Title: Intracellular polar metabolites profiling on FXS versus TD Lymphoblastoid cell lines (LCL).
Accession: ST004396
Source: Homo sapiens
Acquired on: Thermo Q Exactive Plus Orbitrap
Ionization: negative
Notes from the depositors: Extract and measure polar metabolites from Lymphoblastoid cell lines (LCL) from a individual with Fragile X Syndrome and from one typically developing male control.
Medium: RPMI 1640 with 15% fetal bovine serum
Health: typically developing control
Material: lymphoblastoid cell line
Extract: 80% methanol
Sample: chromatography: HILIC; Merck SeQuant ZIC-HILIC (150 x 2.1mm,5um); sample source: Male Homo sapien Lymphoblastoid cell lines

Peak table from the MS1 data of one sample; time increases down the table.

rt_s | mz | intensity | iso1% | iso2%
487 | 292.059 | 1.3e5 | - | -
488 | 124.001 | 3.1e5 | - | -
488 | 304.071 | 1.5e5 | - | -
488 | 72.008 | 8.5e4 | - | -
488 | 97.028 | 8.4e4 | - | -
488 | 698.080 | 8.2e4 | 14 | -
488 | 111.044 | 7.4e4 | - | -
488 | 417.061 | 6.0e4 | 15 | -
490 | 191.019 | 2.6e5 | - | -
490 | 320.066 | 6.6e4 | - | -
490 | 97.107 | 5.8e4 | - | -
490 | 576.031 | 7.8e4 | 15 | 36
491 | 108.019 | 3.5e5 | - | -
491 | 167.043 | 2.2e5 | - | -
491 | 787.118 | 1.9e5 | - | -
491 | 164.046 | 1.3e5 | - | -
491 | 152.046 | 1.2e5 | - | -
491 | 111.055 | 1.2e5 | - | -
491 | 84.019 | 8.9e4 | - | -
491 | 161.082 | 8.9e4 | - | -
491 | 195.138 | 8.6e4 | - | -
491 | 123.987 | 7.1e4 | - | -
491 | 241.012 | 6.7e4 | - | -
491 | 131.053 | 5.6e4 | - | -
491 | 122.067 | 5.1e4 | - | -
491 | 343.082 | 2.2e5 | 9 | 3
491 | 291.131 | 4.9e4 | - | -
493 | 87.044 | 3.2e5 | - | -
493 | 270.077 | 2.8e5 | - | -
493 | 145.055 | 2.7e5 | - | -
493 | 181.038 | 1.3e5 | - | -
493 | 94.037 | 1.0e5 | - | -
493 | 145.072 | 1.0e5 | - | -
493 | 81.952 | 8.7e4 | - | -
493 | 149.986 | 7.7e4 | - | -
493 | 111.008 | 7.5e4 | - | -
493 | 140.071 | 6.6e4 | - | -
493 | 199.133 | 6.3e4 | - | -
493 | 151.039 | 5.8e4 | - | -
493 | 261.029 | 5.6e4 | - | -
493 | 221.082 | 5.6e4 | - | -
493 | 270.216 | 5.2e4 | - | -
493 | 221.154 | 4.4e4 | - | -
494 | 146.058 | 3.2e5 | - | -
494 | 167.996 | 2.6e5 | - | -
494 | 101.071 | 1.8e5 | - | -
494 | 163.999 | 8.7e4 | - | -
494 | 154.086 | 8.5e4 | - | -
494 | 145.044 | 8.1e4 | - | -
494 | 145.086 | 7.9e4 | - | -
494 | 144.110 | 7.0e4 | - | -
494 | 749.082 | 5.7e4 | - | -
495 | 125.003 | 2.7e5 | - | -
495 | 499.052 | 2.2e5 | 15 | 17
495 | 227.069 | 4.7e4 | - | -
496 | 257.078 | 1.2e5 | 8 | -
497 | 105.045 | 4.4e5 | - | -
497 | 110.035 | 4.4e5 | - | -
497 | 125.034 | 4.4e5 | - | -
497 | 95.024 | 4.2e5 | - | -
497 | 81.044 | 4.1e5 | - | -
497 | 123.055 | 4.1e5 | - | -
497 | 149.046 | 4.1e5 | - | -
497 | 93.008 | 3.9e5 | - | -
497 | 189.077 | 3.8e5 | - | -
497 | 162.066 | 3.8e5 | - | -
497 | 86.023 | 3.3e5 | - | -
497 | 173.082 | 3.3e5 | - | -
497 | 177.077 | 3.3e5 | - | -
497 | 198.078 | 3.3e5 | - | -
497 | 111.019 | 3.3e5 | - | -
497 | 147.067 | 3.2e5 | - | -
497 | 172.062 | 3.1e5 | - | -
497 | 137.035 | 2.9e5 | - | -
497 | 138.066 | 2.8e5 | - | -
497 | 202.073 | 2.6e5 | - | -
497 | 146.071 | 2.6e5 | - | -
497 | 173.045 | 2.5e5 | - | -
497 | 94.029 | 2.5e5 | - | -
497 | 152.045 | 2.5e5 | - | -
497 | 97.039 | 2.4e5 | - | -
497 | 119.024 | 2.3e5 | - | -
497 | 184.062 | 2.3e5 | - | -
497 | 216.089 | 2.2e5 | - | -
497 | 164.046 | 2.2e5 | - | -
497 | 96.008 | 2.1e5 | - | -
497 | 123.019 | 2.1e5 | - | -
497 | 146.035 | 2.0e5 | - | -
497 | 116.024 | 2.0e5 | - | -
497 | 160.051 | 2.0e5 | - | -
497 | 150.030 | 2.0e5 | - | -
497 | 166.061 | 1.9e5 | - | -
497 | 144.056 | 1.9e5 | - | -
497 | 138.030 | 1.8e5 | - | -
497 | 190.073 | 1.8e5 | - | -
497 | 124.012 | 1.8e5 | - | -
497 | 200.094 | 1.7e5 | - | -
497 | 225.089 | 1.7e5 | - | -
497 | 158.046 | 1.7e5 | - | -
497 | 201.078 | 1.6e5 | - | -
497 | 191.056 | 1.6e5 | - | -
497 | 108.055 | 1.6e5 | - | -
497 | 120.019 | 1.6e5 | - | -
497 | 210.078 | 1.6e5 | - | -
497 | 165.077 | 1.5e5 | - | -
497 | 174.078 | 1.5e5 | - | -
497 | 183.067 | 1.5e5 | - | -
497 | 213.089 | 1.5e5 | - | -
497 | 139.050 | 1.4e5 | - | -
497 | 133.040 | 1.3e5 | - | -
497 | 199.073 | 1.3e5 | - | -
497 | 151.050 | 1.3e5 | - | -
497 | 228.089 | 1.3e5 | - | -
497 | 110.043 | 1.2e5 | - | -
497 | 162.078 | 1.2e5 | - | -
497 | 203.093 | 1.2e5 | - | -
497 | 176.057 | 1.2e5 | - | -
497 | 96.055 | 1.2e5 | - | -
497 | 126.018 | 1.1e5 | - | -
497 | 204.089 | 1.1e5 | - | -
497 | 119.060 | 1.1e5 | - | -
497 | 199.062 | 1.1e5 | - | -
497 | 135.055 | 1.1e5 | - | -
497 | 164.082 | 1.1e5 | - | -
497 | 178.061 | 1.0e5 | - | -
497 | 72.992 | 9.7e4 | - | -
497 | 176.046 | 9.3e4 | - | -
497 | 147.030 | 9.3e4 | - | -
497 | 232.084 | 9.0e4 | - | -
497 | 203.057 | 8.9e4 | - | -
497 | 124.039 | 8.9e4 | - | -
497 | 212.094 | 8.6e4 | - | -
497 | 224.094 | 8.2e4 | - | -
497 | 624.067 | 8.2e4 | 14 | 26
497 | 213.078 | 7.9e4 | - | -
497 | 227.105 | 7.9e4 | - | -
497 | 126.030 | 7.0e4 | - | -
497 | 96.976 | 6.3e4 | - | -
497 | 269.116 | 6.0e4 | - | -
497 | 223.073 | 5.9e4 | - | -
497 | 127.039 | 5.8e4 | - | -
497 | 257.116 | 5.6e4 | - | -
497 | 299.100 | 5.5e4 | - | -
497 | 267.100 | 5.3e4 | - | -
497 | 253.121 | 4.8e4 | - | -
497 | 234.100 | 4.5e4 | - | -
497 | 270.111 | 4.4e4 | - | -
498 | 124.022 | 1.0e5 | - | -
498 | 125.899 | 8.1e4 | - | -
498 | 227.165 | 5.2e4 | - | -
498 | 167.107 | 4.7e4 | - | -
498 | 239.069 | 4.2e4 | - | -
500 | 396.006 | 1.4e5 | 19 | 32
500 | 521.035 | 8.8e4 | - | -
500 | 313.072 | 7.2e4 | - | -
500 | 418.001 | 6.8e4 | - | -
500 | 543.002 | 4.3e4 | 35 | 25
501 | 231.062 | 2.4e5 | 9 | -
501 | 122.028 | 1.1e5 | - | -
501 | 111.008 | 9.9e4 | - | -
501 | 487.179 | 8.5e4 | - | -
501 | 169.097 | 8.1e4 | - | -
501 | 132.042 | 5.7e4 | - | -
501 | 280.236 | 4.7e4 | - | -
501 | 278.043 | 1.0e5 | - | -
501 | 273.000 | 6.2e4 | - | -
503 | 80.964 | 2.8e5 | - | -
503 | 99.044 | 1.6e5 | - | -
503 | 473.163 | 1.3e5 | 21 | -
503 | 173.118 | 7.9e4 | - | -
503 | 364.092 | 7.7e4 | 9 | -
503 | 181.965 | 5.7e4 | - | -
503 | 211.097 | 5.4e4 | - | -
503 | 199.804 | 5.3e4 | - | -
503 | 169.123 | 5.2e4 | - | -
503 | 141.127 | 5.1e4 | - | -
503 | 115.058 | 4.8e4 | - | -
504 | 144.066 | 1.4e5 | - | -
504 | 195.810 | 9.2e4 | - | -
504 | 197.807 | 9.0e4 | - | -
504 | 122.031 | 8.4e4 | - | -
504 | 116.927 | 7.1e4 | - | -
504 | 125.096 | 4.2e4 | - | -
504 | 404.105 | 2.9e5 | 13 | -
504 | 453.074 | 1.6e5 | 14 | -
504 | 275.054 | 1.3e5 | 7 | 41
504 | 475.055 | 5.5e4 | - | -
505 | 122.019 | 1.1e5 | - | -
505 | 107.049 | 1.0e5 | - | -
505 | 170.045 | 8.4e4 | - | -
505 | 125.899 | 7.7e4 | - | -
505 | 124.030 | 4.6e4 | - | -
505 | 80.010 | 4.5e4 | - | -
506 | 259.013 | 1.2e5 | 20 | -
507 | 96.976 | 7.8e4 | - | -
507 | 155.070 | 6.1e4 | - | -
507 | 167.070 | 5.9e4 | - | -
507 | 324.094 | 4.2e4 | - | -
508 | 92.024 | 4.3e5 | - | -
508 | 175.024 | 3.7e5 | - | -
508 | 261.073 | 2.8e5 | - | -
508 | 152.534 | 2.8e5 | - | -
508 | 200.056 | 2.1e5 | - | -
508 | 201.077 | 1.4e5 | - | -
508 | 213.089 | 1.3e5 | - | -
508 | 210.078 | 1.1e5 | - | -
508 | 183.067 | 1.0e5 | - | -
508 | 212.075 | 1.0e5 | - | -
508 | 200.094 | 9.5e4 | - | -
508 | 203.093 | 9.5e4 | - | -
508 | 205.072 | 9.0e4 | - | -
508 | 306.111 | 7.0e4 | - | -
508 | 111.044 | 6.1e4 | - | -
508 | 251.105 | 5.7e4 | - | -
508 | 125.060 | 4.5e4 | - | -
509 | 243.062 | 2.7e5 | 13 | 5
510 | 71.012 | 2.2e5 | - | -
510 | 172.062 | 2.0e5 | - | -
510 | 613.161 | 2.0e5 | - | -
510 | 158.046 | 1.2e5 | - | -
510 | 122.028 | 9.6e4 | - | -
510 | 287.064 | 4.2e4 | - | -
510 | 254.078 | 5.3e4 | - | -
511 | 189.077 | 2.9e5 | - | -
511 | 635.145 | 1.8e5 | 25 | -
511 | 78.958 | 1.6e5 | - | -
511 | 193.035 | 1.2e5 | - | -
511 | 135.030 | 1.1e5 | - | -
511 | 237.089 | 8.1e4 | - | -
511 | 76.519 | 7.6e4 | - | -
511 | 135.066 | 6.9e4 | - | -
511 | 304.061 | 6.8e4 | - | -
511 | 156.066 | 6.7e4 | - | -
511 | 305.045 | 6.4e4 | - | -
511 | 253.084 | 6.3e4 | - | -
511 | 269.116 | 5.1e4 | - | -
511 | 338.067 | 5.1e4 | - | -
511 | 258.100 | 4.3e4 | - | -
511 | 267.100 | 4.2e4 | - | -
511 | 328.059 | 4.3e5 | 11 | -
511 | 423.030 | 9.8e4 | - | -
511 | 614.164 | 7.0e4 | - | -
511 | 497.080 | 4.5e4 | - | -
513 | 488.163 | 3.2e5 | 21 | -
513 | 286.061 | 3.1e5 | - | -
513 | 145.988 | 1.8e5 | - | -
513 | 288.066 | 1.2e5 | 14 | -
513 | 177.040 | 1.1e5 | - | -
513 | 127.075 | 1.1e5 | - | -
513 | 337.063 | 1.1e5 | - | -
513 | 497.097 | 6.9e4 | 44 | -
513 | 386.131 | 6.8e4 | - | -
513 | 133.013 | 6.2e4 | - | -
513 | 144.110 | 5.4e4 | - | -
513 | 632.268 | 5.1e4 | - | -
513 | 136.039 | 4.9e4 | - | -
513 | 337.051 | 4.6e4 | - | -
513 | 201.113 | 4.5e4 | - | -
513 | 404.054 | 4.2e4 | - | -
513 | 421.066 | 2.3e5 | - | -
513 | 475.098 | 8.1e4 | - | -
513 | 277.185 | 6.1e4 | - | -
513 | 265.148 | 4.4e4 | - | -
514 | 191.019 | 3.9e5 | - | -
514 | 146.036 | 3.6e5 | - | -
514 | 80.964 | 2.6e5 | - | -
514 | 225.099 | 1.3e5 | - | -
514 | 335.075 | 9.9e4 | - | -
514 | 245.971 | 8.5e4 | - | -
514 | 521.133 | 7.3e4 | - | -
514 | 125.899 | 7.1e4 | - | -
514 | 293.043 | 6.7e4 | - | -
514 | 306.126 | 5.5e4 | - | -
514 | 302.056 | 4.2e4 | - | -
514 | 382.100 | 5.8e4 | - | -
515 | 91.029 | 3.6e5 | - | -
515 | 103.998 | 1.9e5 | - | -
515 | 293.099 | 1.2e5 | - | -
515 | 297.153 | 1.2e5 | - | -
515 | 282.252 | 1.1e5 | - | -
515 | 189.040 | 8.0e4 | - | -
515 | 100.003 | 7.2e4 | - | -
515 | 224.094 | 6.2e4 | - | -
515 | 357.134 | 5.0e4 | - | -
515 | 306.116 | 4.5e4 | - | -
515 | 295.094 | 4.2e4 | - | -
516 | 331.046 | 4.6e4 | - | -
517 | 133.051 | 3.6e5 | - | -
517 | 137.060 | 1.9e5 | - | -
517 | 315.069 | 1.8e5 | - | -
517 | 250.093 | 1.5e5 | - | -
517 | 137.023 | 1.1e5 | - | -
517 | 129.031 | 8.9e4 | - | -
517 | 169.097 | 7.5e4 | - | -
517 | 128.042 | 7.0e4 | - | -
517 | 349.019 | 6.3e4 | - | -
517 | 351.014 | 5.0e4 | - | -
517 | 243.044 | 4.4e4 | - | -
517 | 242.997 | 1.1e5 | 6 | -
518 | 122.035 | 4.5e5 | - | -
518 | 108.019 | 4.2e5 | - | -
518 | 107.024 | 3.6e5 | - | -
518 | 149.046 | 3.2e5 | - | -
518 | 186.078 | 2.8e5 | - | -
518 | 100.039 | 2.4e5 | - | -
518 | 189.077 | 2.4e5 | - | -
518 | 187.062 | 2.2e5 | - | -
518 | 177.077 | 2.1e5 | - | -
518 | 162.066 | 2.1e5 | - | -
518 | 93.008 | 2.1e5 | - | -
518 | 186.025 | 1.9e5 | - | -
518 | 138.066 | 1.9e5 | - | -
518 | 152.046 | 1.3e5 | - | -
518 | 164.046 | 1.3e5 | - | -
518 | 138.030 | 1.2e5 | - | -
518 | 216.089 | 1.2e5 | - | -
518 | 160.051 | 1.2e5 | - | -
518 | 150.030 | 1.2e5 | - | -
518 | 225.089 | 1.2e5 | - | -
518 | 119.024 | 1.2e5 | - | -
518 | 184.062 | 1.2e5 | - | -
518 | 248.080 | 1.1e5 | - | -
518 | 210.078 | 1.1e5 | - | -
518 | 110.984 | 1.0e5 | - | -
518 | 191.056 | 9.7e4 | - | -
518 | 190.073 | 8.9e4 | - | -
518 | 108.038 | 8.6e4 | - | -
518 | 135.055 | 7.4e4 | - | -
518 | 213.089 | 7.3e4 | - | -
518 | 489.143 | 5.4e4 | - | -
518 | 234.062 | 4.8e4 | - | -
518 | 221.067 | 4.7e4 | - | -
518 | 227.068 | 4.4e4 | - | -
518 | 223.073 | 4.3e4 | - | -
518 | 260.079 | 4.2e4 | - | -
520 | 133.032 | 4.2e5 | - | -
520 | 95.960 | 2.9e5 | - | -
520 | 123.901 | 2.1e5 | - | -
520 | 113.034 | 2.0e5 | - | -
520 | 97.106 | 1.0e5 | - | -
520 | 99.080 | 6.7e4 | - | -
520 | 301.081 | 6.7e4 | - | -
520 | 255.243 | 5.2e4 | - | -
520 | 227.105 | 5.0e4 | - | -
520 | 225.186 | 4.4e4 | - | -
520 | 270.252 | 4.3e4 | - | -
521 | 146.029 | 2.6e5 | - | -
521 | 76.969 | 2.2e5 | - | -
521 | 141.091 | 2.0e5 | - | -
521 | 181.014 | 1.7e5 | - | -
521 | 427.125 | 8.1e4 | - | -
521 | 246.063 | 6.5e4 | - | -
521 | 476.166 | 4.9e4 | - | -
521 | 236.125 | 4.3e4 | - | -
522 | 122.984 | 4.4e5 | - | -
522 | 95.960 | 3.9e5 | - | -
522 | 267.072 | 3.3e5 | - | -
522 | 220.032 | 1.4e5 | - | -
522 | 280.036 | 1.2e5 | 4 | -
522 | 105.018 | 1.0e5 | - | -
522 | 185.154 | 9.6e4 | - | -
522 | 337.094 | 8.7e4 | - | -
522 | 159.102 | 6.2e4 | - | -
522 | 199.097 | 5.8e4 | - | -
522 | 351.094 | 4.8e4 | - | -
524 | 218.035 | 4.3e5 | - | -
524 | 152.011 | 4.2e5 | - | -
524 | 71.012 | 2.3e5 | - | -
524 | 116.034 | 2.3e5 | - | -
524 | 301.066 | 1.6e5 | 10 | -
524 | 174.088 | 1.0e5 | - | -
524 | 83.012 | 6.0e4 | - | -
524 | 125.899 | 5.5e4 | - | -
524 | 211.133 | 4.4e4 | - | -
524 | 170.082 | 4.3e4 | - | -
525 | 106.040 | 4.3e5 | - | -
525 | 132.023 | 3.9e5 | - | -
525 | 160.061 | 1.7e5 | - | -
525 | 132.036 | 1.7e5 | - | -
525 | 185.118 | 9.3e4 | - | -
525 | 131.070 | 9.2e4 | - | -
525 | 158.993 | 9.1e4 | - | -
525 | 195.138 | 9.0e4 | - | -
525 | 184.037 | 7.3e4 | - | -
525 | 159.029 | 6.6e4 | - | -
525 | 135.029 | 6.6e4 | - | -
525 | 158.081 | 6.0e4 | - | -
525 | 172.105 | 5.1e4 | - | -
526 | 265.057 | 1.2e5 | 7 | -
527 | 133.026 | 2.3e5 | - | -
527 | 315.097 | 2.1e5 | - | -
527 | 135.044 | 1.6e5 | - | -
527 | 95.979 | 1.4e5 | - | -
527 | 131.082 | 8.0e4 | - | -
527 | 207.955 | 7.7e4 | - | -
527 | 183.102 | 7.6e4 | - | -
527 | 141.127 | 7.2e4 | - | -
527 | 140.071 | 5.3e4 | - | -
528 | 91.029 | 3.6e5 | - | -
528 | 136.050 | 3.4e5 | - | -
